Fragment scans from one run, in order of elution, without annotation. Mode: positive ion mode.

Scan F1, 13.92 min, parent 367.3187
#M/Z;RA
367.3193;100
338.6845;2
284.1791;2
260.9052;2
238.2088;2
192.2244;2
188.1425;2
159.9084;2
119.8558;2
97.1010;2

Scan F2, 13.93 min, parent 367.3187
#M/Z;RA
350.3713;13
349.2460;100
332.3925;15
331.3028;14
321.1694;17
309.1737;29
293.2717;55
291.2136;18
281.2812;15
251.1484;15

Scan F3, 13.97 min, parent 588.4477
#M/Z;RA
571.1747;8
570.2324;5
569.2925;2
469.3873;86
455.3810;54
441.3174;100
427.2749;34
413.3066;48
399.4612;4

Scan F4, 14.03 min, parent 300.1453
#M/Z;RA
300.1454;100
244.2168;1
179.0116;1
139.0941;1
107.9361;1

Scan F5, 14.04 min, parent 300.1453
#M/Z;RA
283.2396;100
282.2804;67
263.1811;14
259.1541;6
255.2574;10
225.1846;9
169.1694;6
167.1709;10
154.1934;6
128.0740;15

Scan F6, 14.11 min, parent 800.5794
#M/Z;RA
783.5600;39
782.5804;100
778.1396;66
741.5668;83
726.5170;42
706.4442;51
644.4080;38
580.3392;40
418.7009;37
183.9323;66

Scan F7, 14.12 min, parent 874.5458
#M/Z;RA
857.5888;43
851.6985;43
815.5363;100
787.6215;67
760.7319;38
689.7328;38
518.3024;88
311.2839;60
283.3073;75
184.1377;50

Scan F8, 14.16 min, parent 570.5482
#M/Z;RA
553.3986;8
496.5411;16
371.1825;19
328.3989;11
272.2311;100
254.2737;19
225.0866;37
207.2537;5
137.0871;5
123.0428;6

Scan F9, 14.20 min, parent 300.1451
#M/Z;RA
300.2681;14
300.2350;2
300.1453;100
300.1214;1
300.0948;3
299.2580;3
299.1672;1

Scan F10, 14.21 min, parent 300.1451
#M/Z;RA
283.2429;100
282.3219;37
273.1699;7
271.2338;9
265.2073;12
242.8772;13
239.2699;7
229.9204;9
199.0226;8
183.1732;11

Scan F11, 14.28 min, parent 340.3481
#M/Z;RA
323.3092;13
322.3276;100
305.3063;7
304.3041;54
283.2759;3
269.2621;4
255.2405;4
241.2480;3
227.2081;3
199.1693;3

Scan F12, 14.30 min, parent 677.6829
#M/Z;RA
642.7847;3
620.2908;3
340.3625;50
339.3462;100
338.3217;42
323.3318;4
322.3727;5
304.3267;3
185.0143;3
184.0082;32

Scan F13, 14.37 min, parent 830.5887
#M/Z;RA
824.7493;30
812.6288;43
771.4719;40
743.6004;35
646.5072;36
645.5885;80
623.5549;33
492.3120;37
283.2350;28
184.0797;100

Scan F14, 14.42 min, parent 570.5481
#M/Z;RA
570.5399;17
496.5713;11
371.2523;11
328.2739;18
272.2384;100
254.2232;21
225.0850;49
149.0942;5
137.0514;5
135.0159;10

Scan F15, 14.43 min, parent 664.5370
#M/Z;RA
647.5558;3
608.4148;40
607.6501;10
552.3831;7
255.2218;7
227.1424;100
199.0679;7

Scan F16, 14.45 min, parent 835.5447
#M/Z;RA
592.5322;6
570.5480;27
272.2959;2
266.0043;100
225.2203;3
168.0271;22
120.9664;11

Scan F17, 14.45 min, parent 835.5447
#M/Z;RA
737.5632;13
690.4424;23
592.5479;9
570.5424;51
546.1212;2
265.9213;100
265.2318;2

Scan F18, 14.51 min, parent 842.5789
#M/Z;RA
824.7840;100
824.1256;49
806.5406;32
785.5091;30
782.4222;48
728.3199;70
714.1668;43
711.2772;32
586.3796;39
464.3317;37

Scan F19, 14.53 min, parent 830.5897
#M/Z;RA
812.7310;49
792.5367;34
645.5929;100
623.5313;20
570.5810;24
548.3120;47
528.2559;38
283.2056;45
255.0980;26
227.1219;22

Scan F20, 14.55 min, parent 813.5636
#M/Z;RA
796.7519;37
795.7178;42
755.4774;49
743.5781;18
715.5074;38
701.6037;100
628.6011;42
570.5765;46
441.4179;21
184.0643;30

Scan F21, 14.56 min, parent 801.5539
#M/Z;RA
784.2755;15
783.5192;30
773.1795;32
660.6866;7
607.4324;9
504.2822;9
219.1560;100
203.0619;17
185.1228;8
184.1271;20

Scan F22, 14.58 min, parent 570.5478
#M/Z;RA
496.4893;12
328.2483;13
272.2216;100
271.2784;6
254.2086;25
225.1249;48
149.1363;6
137.0904;4
134.9964;9
123.0246;4

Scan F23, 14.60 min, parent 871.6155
#M/Z;RA
857.7007;22
839.4586;29
777.6184;23
726.5132;25
629.8124;22
611.5968;100
571.5801;85
570.5984;82
302.1101;33
227.1913;22

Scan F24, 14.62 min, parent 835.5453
#M/Z;RA
592.5298;6
570.5483;29
272.2974;2
266.0042;100
168.0271;23
120.9662;8

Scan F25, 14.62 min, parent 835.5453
#M/Z;RA
737.5750;15
690.5247;26
592.5200;7
570.5602;57
546.2413;4
265.9363;100

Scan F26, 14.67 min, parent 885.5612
#M/Z;RA
843.4186;95
777.7534;81
708.3052;72
667.8021;100
638.7734;87
516.0580;70
509.9174;64
344.2818;63
343.1227;65
158.8978;61

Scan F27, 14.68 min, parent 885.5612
#M/Z;RA
864.0024;29
857.2200;42
800.8862;30
749.5153;70
743.0538;23
722.5821;51
710.5074;29
700.6939;44
625.7007;23
503.2995;100

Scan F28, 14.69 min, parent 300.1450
#M/Z;RA
283.2654;72
282.2457;100
281.3466;18
265.2224;11
264.2757;9
254.1775;16
238.0793;10
225.1533;14
184.1060;10
155.1737;11

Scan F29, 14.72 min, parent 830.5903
#M/Z;RA
813.6363;39
799.0554;47
771.6773;28
743.5760;43
717.4310;22
645.5210;100
623.5499;36
283.1822;78
255.2110;47
227.1641;33

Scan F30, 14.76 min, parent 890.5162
#M/Z;RA
758.0144;3
647.5032;12
625.5236;11
341.3069;8
266.0044;100
168.0272;30
159.1180;2
120.9661;11
95.0862;3
91.0548;2

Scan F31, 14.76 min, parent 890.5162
#M/Z;RA
792.5687;15
745.4099;38
647.4796;71
625.4984;55
606.2167;6
588.2562;9
341.2910;7
265.9030;100

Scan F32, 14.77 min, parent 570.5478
#M/Z;RA
553.4136;31
552.4844;7
496.4702;19
371.2009;64
328.3287;26
272.2368;100
254.2270;24
225.2157;54
134.9404;13
123.0452;12

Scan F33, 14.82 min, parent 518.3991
#M/Z;RA
501.5359;30
500.4867;100
483.3691;14
481.9176;17
461.0817;36
459.1815;22
403.9294;37
392.7360;17
352.3548;15
351.3388;33

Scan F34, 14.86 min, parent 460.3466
#M/Z;RA
443.3646;100
442.4829;49
427.3290;23
419.0179;21
411.3784;17
404.4211;31
395.1127;24
369.3096;26
293.3098;20
132.0285;18

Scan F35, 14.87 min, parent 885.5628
#M/Z;RA
885.5726;100
876.0010;19
869.0466;29
867.4525;31
825.6970;22
700.6217;22
631.2011;20
625.4371;62
503.4013;19
319.1766;22

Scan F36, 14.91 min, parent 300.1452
#M/Z;RA
292.3494;12
283.2188;100
282.1996;52
264.2859;17
257.1763;10
254.2608;14
242.0865;13
240.9881;16
240.2958;15
131.0659;11

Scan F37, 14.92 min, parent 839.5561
#M/Z;RA
830.5544;92
821.5020;66
780.7794;100
767.2086;77
745.2176;62
654.6888;57
567.0834;91
536.4336;60
509.3018;60
479.1851;96

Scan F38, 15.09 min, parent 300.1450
#M/Z;RA
283.2230;100
282.2813;39
268.1655;7
254.3102;16
241.0492;18
240.1796;12
239.2697;6
227.2252;10
200.1222;15
199.1671;6

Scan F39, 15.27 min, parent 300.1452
#M/Z;RA
283.2068;100
282.1300;49
265.1443;9
254.3032;11
240.1661;9
225.0414;8
181.0715;8
145.1143;6
137.0993;6
128.0024;8

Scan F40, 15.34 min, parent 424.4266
#M/Z;RA
407.3633;37
406.7096;24
364.7893;4
330.3524;4
329.2354;9
301.1512;100
239.1486;10
225.1858;47
159.0488;4
131.0585;9

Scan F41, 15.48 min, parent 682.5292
#M/Z;RA
186.0783;13
185.0775;28
184.0739;100

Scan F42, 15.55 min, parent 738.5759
#M/Z;RA
725.7189;21
720.5320;20
635.4741;13
597.6229;11
581.5601;14
553.5158;26
480.3392;15
454.4177;13
424.3556;21
183.9645;100

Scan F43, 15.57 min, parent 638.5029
#M/Z;RA
186.0783;15
185.0775;30
184.0739;100

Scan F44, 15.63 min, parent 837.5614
#M/Z;RA
737.5913;35
702.5995;55
693.4180;39
603.5522;42
581.5283;100
544.2492;42
540.3752;31
258.0752;90
236.0218;74
184.0854;36

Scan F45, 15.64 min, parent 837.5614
#M/Z;RA
826.2458;45
825.5991;61
819.8376;80
801.2828;61
761.6280;53
736.7431;51
725.1302;98
652.5298;100
625.3063;45
433.4337;61

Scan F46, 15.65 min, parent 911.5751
#M/Z;RA
900.1888;15
893.6356;7
883.7812;9
876.9766;13
806.7800;6
651.5656;100
650.8867;24
649.6696;14
369.2844;15
339.4146;7

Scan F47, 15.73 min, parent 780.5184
#M/Z;RA
762.6293;10
661.4151;11
581.4551;76
507.5900;10
283.1844;42
255.1642;38
227.0995;34
199.1648;17
185.0042;20
183.9817;100

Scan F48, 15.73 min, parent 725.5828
#M/Z;RA
708.3969;6
707.4633;8
667.6012;3
666.6631;4
627.5255;10
605.5307;4
377.9679;11
341.2438;3
185.0010;19
183.9918;100

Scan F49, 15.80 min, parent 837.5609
#M/Z;RA
825.6208;21
801.2850;19
776.7117;11
709.8579;11
700.3790;10
652.5109;100
650.9298;15
556.1784;25
555.1793;14
525.4221;13

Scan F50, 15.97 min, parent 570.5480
#M/Z;RA
496.5964;10
371.1617;5
328.3292;14
272.2578;100
254.2682;20
225.1510;48
207.2203;5
149.1583;5
135.0475;10
123.0576;5

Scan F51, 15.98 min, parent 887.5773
#M/Z;RA
869.6934;23
860.6638;11
702.6982;9
644.6359;12
627.6458;38
626.9517;18
579.8262;11
570.6624;100
503.2971;28
344.4120;12

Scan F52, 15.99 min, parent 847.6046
#M/Z;RA
829.6468;34
789.6912;42
782.1509;47
648.5795;40
624.6226;33
603.4517;46
575.8492;31
565.3908;43
509.3472;100
284.9214;37

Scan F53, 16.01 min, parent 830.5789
#M/Z;RA
812.7015;27
745.5341;21
743.7513;24
645.6435;28
600.6226;74
591.6386;20
588.3246;27
571.7075;28
570.5258;88
184.0175;100

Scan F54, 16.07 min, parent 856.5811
#M/Z;RA
843.8798;7
755.6786;23
755.0183;6
600.5726;10
599.5257;100
284.9857;7
283.0291;9
258.0174;27
185.0758;19
183.9858;85

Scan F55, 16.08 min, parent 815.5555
#M/Z;RA
807.7627;41
798.6667;100
796.6118;30
765.6165;34
757.8755;41
745.6605;53
729.7104;33
570.6596;72
564.7599;44
184.1277;48

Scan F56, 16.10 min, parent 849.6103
#M/Z;RA
832.5381;52
831.8250;61
806.0668;42
773.7151;29
744.4799;35
736.6261;19
664.4009;21
593.2947;18
570.6408;100
510.8787;29

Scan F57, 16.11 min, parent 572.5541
#M/Z;RA
498.4919;13
497.5297;14
329.2618;14
274.2148;27
273.2367;100
272.2379;70
255.1812;22
254.1577;22
226.1001;37
225.1359;40

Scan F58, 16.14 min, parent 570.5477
#M/Z;RA
496.5305;14
328.3198;14
272.2840;100
271.3364;5
254.2421;24
225.1325;50
207.1104;5
149.1494;6
137.0471;4
135.1171;10

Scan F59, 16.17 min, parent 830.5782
#M/Z;RA
799.6780;16
796.6984;6
768.4310;16
690.7180;11
571.6411;19
570.5560;100
569.8835;7
541.3682;18
408.3369;9
266.0880;16

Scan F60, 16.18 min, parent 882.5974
#M/Z;RA
829.8907;4
829.0873;4
791.2513;6
781.6758;21
781.0270;11
625.6500;100
608.7615;5
600.5058;3
258.0394;37
257.2325;4

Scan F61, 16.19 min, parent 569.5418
#M/Z;RA
495.5923;17
327.2892;16
272.2424;57
271.1908;100
254.2241;10
253.2798;34
225.1540;58
163.2055;12
149.0719;11
135.1129;22

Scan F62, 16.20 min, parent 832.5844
#M/Z;RA
815.4809;58
774.6011;28
745.6125;41
647.5911;100
633.6849;25
575.6716;42
572.6922;44
538.2869;31
439.4526;25
184.0282;30

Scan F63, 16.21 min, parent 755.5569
#M/Z;RA
570.5491;100
392.6736;3
346.3355;6
321.6568;3
299.2577;3
272.2964;9
225.2212;6
185.0775;12
184.0739;88
106.0968;3

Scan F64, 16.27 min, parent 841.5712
#M/Z;RA
828.2463;47
823.4036;100
757.9346;95
726.8840;77
717.6850;90
712.5917;50
627.6489;94
552.5376;47
546.6558;52
184.1536;58

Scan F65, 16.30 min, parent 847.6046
#M/Z;RA
833.3221;16
816.6005;11
815.5355;14
789.7302;12
746.6318;88
745.7930;23
662.6349;11
648.6195;89
604.6549;17
222.0481;100

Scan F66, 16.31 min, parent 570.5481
#M/Z;RA
497.5066;10
329.3054;8
328.3658;15
273.2769;40
272.2346;100
255.2510;11
254.2296;22
226.2067;16
225.1562;51
135.1189;11

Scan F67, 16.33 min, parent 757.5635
#M/Z;RA
572.5101;100
571.5831;20
570.5228;15

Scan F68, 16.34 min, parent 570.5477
#M/Z;RA
496.5458;14
328.3405;14
272.2874;100
271.3417;5
254.2787;24
225.1496;48
149.1725;5
137.0846;5
135.0886;10
121.0598;5

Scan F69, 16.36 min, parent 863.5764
#M/Z;RA
838.6904;39
824.0815;30
816.9988;72
678.5673;100
664.7312;31
581.3111;43
580.3398;57
571.6954;32
514.2820;21
239.0690;36

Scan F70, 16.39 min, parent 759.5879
#M/Z;RA
717.5145;16
700.3967;17
574.6375;89
573.8831;90
572.6488;100
571.6485;33
570.5811;19
495.4585;15
450.4752;10
391.2257;31

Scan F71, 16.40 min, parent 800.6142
#M/Z;RA
783.5583;27
782.5588;21
741.3734;76
713.4694;40
627.4517;65
571.5168;77
570.5027;59
496.2999;100
231.0587;20
184.0003;84

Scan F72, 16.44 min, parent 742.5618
#M/Z;RA
727.6110;34
724.4348;15
684.5339;13
638.5663;13
618.6646;15
601.4514;13
600.2841;9
570.6596;35
482.5097;10
184.0163;100

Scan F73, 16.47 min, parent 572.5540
#M/Z;RA
497.5075;14
329.2821;15
274.2467;26
273.2395;100
272.2341;79
255.2358;22
254.2332;21
226.2230;45
225.1250;48
135.1259;12

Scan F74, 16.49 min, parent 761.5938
#M/Z;RA
757.4131;5
744.6139;6
677.7876;7
620.6122;9
576.5186;100
575.6773;11
571.6287;6
570.7481;12
191.9148;4
184.0641;7

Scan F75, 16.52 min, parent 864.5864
#M/Z;RA
853.4098;5
806.5150;7
804.4225;7
763.4630;25
608.3129;5
607.4490;100
566.2710;8
385.3153;5
324.2909;19
257.9774;76

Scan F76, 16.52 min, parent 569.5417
#M/Z;RA
327.2487;14
272.3106;100
254.2938;60
225.2353;97
211.2316;8
148.9813;12
137.0594;19
135.1277;18
125.1361;8
121.1242;14

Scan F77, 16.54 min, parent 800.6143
#M/Z;RA
783.6626;8
782.6889;12
741.3818;25
571.5968;100
570.5997;36
569.5040;12
557.9023;13
511.2112;7
496.3688;9
231.0307;32

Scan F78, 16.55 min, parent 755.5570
#M/Z;RA
570.5483;33
299.2588;2
272.2964;2
225.2218;3
185.0777;12
184.0739;100

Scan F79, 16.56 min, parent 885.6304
#M/Z;RA
867.7593;5
726.6476;24
679.3633;4
643.4778;5
642.5920;4
628.3671;6
625.6063;25
570.5112;100
341.3793;11
316.0309;75

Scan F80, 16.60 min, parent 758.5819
#M/Z;RA
740.6589;9
699.6325;8
617.5684;16
573.6255;100
572.4957;15
571.6483;30
570.7059;9
461.2721;5
281.1659;4
184.0027;7

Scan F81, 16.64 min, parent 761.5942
#M/Z;RA
743.4274;7
703.3526;4
664.5381;6
620.3877;24
618.5408;4
577.7985;4
576.5600;100
575.6074;17
466.3996;5
184.1053;15

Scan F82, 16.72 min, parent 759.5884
#M/Z;RA
742.7952;15
717.5519;7
716.7672;16
699.4532;15
619.6405;13
618.9752;3
575.5110;100
508.4774;3
341.2579;3
184.0887;11

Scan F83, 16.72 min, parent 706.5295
#M/Z;RA
186.0782;13
185.0774;28
184.0738;100

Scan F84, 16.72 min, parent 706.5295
#M/Z;RA
185.9890;16
185.0062;35
183.9888;100

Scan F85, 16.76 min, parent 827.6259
#M/Z;RA
768.3929;100
767.4424;50
733.4678;4
726.4844;17
644.4753;12
643.5704;6
571.5499;15
570.5418;69
257.9805;34
184.0685;4

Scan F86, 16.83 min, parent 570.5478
#M/Z;RA
496.4360;13
328.3123;13
272.2766;100
254.2404;22
225.1250;49
172.1548;5
149.0338;6
134.9920;11
123.0563;5
121.0990;5

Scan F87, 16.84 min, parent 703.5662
#M/Z;RA
685.5543;13
185.9681;12
184.9773;32
183.9752;100

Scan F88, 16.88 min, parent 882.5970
#M/Z;RA
864.8825;8
781.5941;30
780.0039;9
761.8399;7
626.7208;9
625.5400;100
617.6581;6
407.4120;6
258.0084;29
184.0354;41

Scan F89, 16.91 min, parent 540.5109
#M/Z;RA
523.3246;95
508.7140;10
505.6634;7
497.3638;10
439.3828;17
375.3818;9
370.3392;8
327.2539;100
311.3074;7
283.1300;5

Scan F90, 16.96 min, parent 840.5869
#M/Z;RA
739.6833;32
739.0013;12
584.5280;12
583.4957;100
542.4343;13
476.3116;33
450.3572;21
324.3595;14
281.2717;12
258.0754;57

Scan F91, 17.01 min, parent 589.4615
#M/Z;RA
572.4058;36
531.4495;100
339.2817;31
325.3373;24
321.3814;7
313.2769;26
265.2646;16
253.1747;6
251.2470;25
151.1384;6

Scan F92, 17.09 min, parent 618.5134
#M/Z;RA
618.5086;34
601.3392;56
600.0860;24
592.9737;14
565.4346;8
560.3801;8
557.0937;11
531.4136;100
329.1713;8
265.1537;13

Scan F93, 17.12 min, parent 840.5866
#M/Z;RA
800.9933;22
793.3862;13
739.4659;27
699.0439;14
583.5703;100
542.2454;10
480.5057;14
476.4437;31
450.3586;30
258.0703;67

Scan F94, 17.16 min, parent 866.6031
#M/Z;RA
848.2333;8
807.8829;7
765.5963;12
707.4267;10
609.5795;76
550.9500;6
410.7323;10
387.6806;5
361.1386;11
258.0624;100

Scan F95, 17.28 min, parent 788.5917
#M/Z;RA
771.5105;13
770.2549;11
730.2390;73
647.5515;48
603.5784;100
602.5209;16
601.5341;19
577.5754;20
368.1295;11
183.9613;63

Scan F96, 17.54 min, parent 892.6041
#M/Z;RA
892.6074;3
887.1751;3
878.8757;4
733.5152;7
628.6624;3
578.5300;12
577.5652;98
397.3063;2
315.9611;100

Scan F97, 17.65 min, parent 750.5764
#M/Z;RA
745.9623;8
732.5616;10
692.5935;22
691.6743;9
624.6566;7
609.5704;100
577.6263;31
392.3710;36
359.2781;9
184.0062;66

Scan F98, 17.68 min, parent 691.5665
#M/Z;RA
186.0782;13
185.0773;26
184.0737;100

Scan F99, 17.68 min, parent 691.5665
#M/Z;RA
673.5094;13
186.0684;14
185.0124;30
184.0305;100

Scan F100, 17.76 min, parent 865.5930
#M/Z;RA
808.5973;21
769.5765;8
765.5207;42
681.7208;10
652.6249;13
609.6428;100
608.8430;13
359.2458;9
352.3434;13
258.0424;49

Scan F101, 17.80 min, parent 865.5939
#M/Z;RA
854.3248;58
847.5719;59
821.3924;29
807.5920;38
806.4830;29
805.5684;26
680.6500;100
651.6089;60
577.4828;81
567.3560;27

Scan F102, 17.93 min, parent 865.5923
#M/Z;RA
847.9631;17
834.8354;11
824.3850;3
680.7054;100
627.7662;39
601.2199;16
577.6815;32
553.6351;6
467.3075;15
184.0143;5

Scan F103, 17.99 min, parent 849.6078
#M/Z;RA
817.5278;30
791.5778;100
790.8200;21
748.4680;71
650.4839;45
626.5490;14
583.3691;20
582.3564;14
509.2935;12
221.9706;60

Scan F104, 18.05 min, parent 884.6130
#M/Z;RA
866.7307;2
857.5693;4
856.1514;5
852.5231;5
783.5064;18
628.4998;24
627.5235;100
280.9384;4
279.9119;17
258.0054;36

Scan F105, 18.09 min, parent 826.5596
#M/Z;RA
808.5853;3
755.5136;7
739.5972;10
725.4440;5
685.5317;4
653.6292;3
641.6520;13
627.5405;100
343.2896;5
341.3228;4

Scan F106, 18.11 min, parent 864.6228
#M/Z;RA
832.4740;53
806.4360;9
763.4691;62
723.5601;9
679.5125;23
665.5009;13
580.2806;100
560.2067;91
459.2676;5
237.9274;23

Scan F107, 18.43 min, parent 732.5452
#M/Z;RA
185.9746;11
184.9484;27
183.9886;100

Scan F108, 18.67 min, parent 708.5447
#M/Z;RA
186.0783;13
185.0775;28
184.0739;100

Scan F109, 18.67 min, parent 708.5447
#M/Z;RA
185.9989;12
184.9895;29
184.0183;100

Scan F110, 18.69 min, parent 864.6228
#M/Z;RA
847.5490;4
846.7350;12
806.4313;20
804.7087;4
728.5638;13
723.8194;4
712.5402;3
679.5399;100
528.1992;4
245.9283;3

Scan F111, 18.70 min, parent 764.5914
#M/Z;RA
623.5037;51
339.2903;25
337.2751;15
328.2639;5
184.0739;100
123.1172;5
121.1013;5
109.1011;5
95.0851;9
93.0694;5

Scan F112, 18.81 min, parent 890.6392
#M/Z;RA
872.6953;5
832.5917;26
728.1033;7
721.5007;3
707.6180;100
706.7656;28
705.8272;9
199.0808;4
184.1816;5

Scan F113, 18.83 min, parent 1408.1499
#M/Z;RA
889.5464;100
888.7667;26
887.6870;12
886.5526;4
720.5558;9
717.6155;4
706.5319;80
705.6849;18
704.5632;19
703.5258;65

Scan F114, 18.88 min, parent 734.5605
#M/Z;RA
186.0078;11
184.9932;29
183.9987;100

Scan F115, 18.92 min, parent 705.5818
#M/Z;RA
186.0780;13
185.0773;27
184.0737;100

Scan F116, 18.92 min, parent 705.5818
#M/Z;RA
687.5450;16
186.0429;16
185.0531;29
184.0251;100

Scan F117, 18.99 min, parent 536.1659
#M/Z;RA
415.0378;36
359.0295;17
344.9773;25
299.0625;100
281.0518;46
239.0956;7
223.0643;10
221.0851;9
167.0559;20
149.0452;48

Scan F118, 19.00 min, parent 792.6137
#M/Z;RA
734.5139;5
733.4882;10
651.6181;22
650.6694;2
526.3264;3
525.3707;4
185.9618;5
185.0137;13
183.9793;100

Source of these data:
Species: Homo sapiens
Mass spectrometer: LTQ Orbitrap Velos
Study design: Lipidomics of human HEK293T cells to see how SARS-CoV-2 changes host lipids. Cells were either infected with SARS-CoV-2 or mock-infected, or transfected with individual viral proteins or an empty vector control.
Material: cells
Treatment: mock infection
Strain: HEK293T-ACE2
Dataset: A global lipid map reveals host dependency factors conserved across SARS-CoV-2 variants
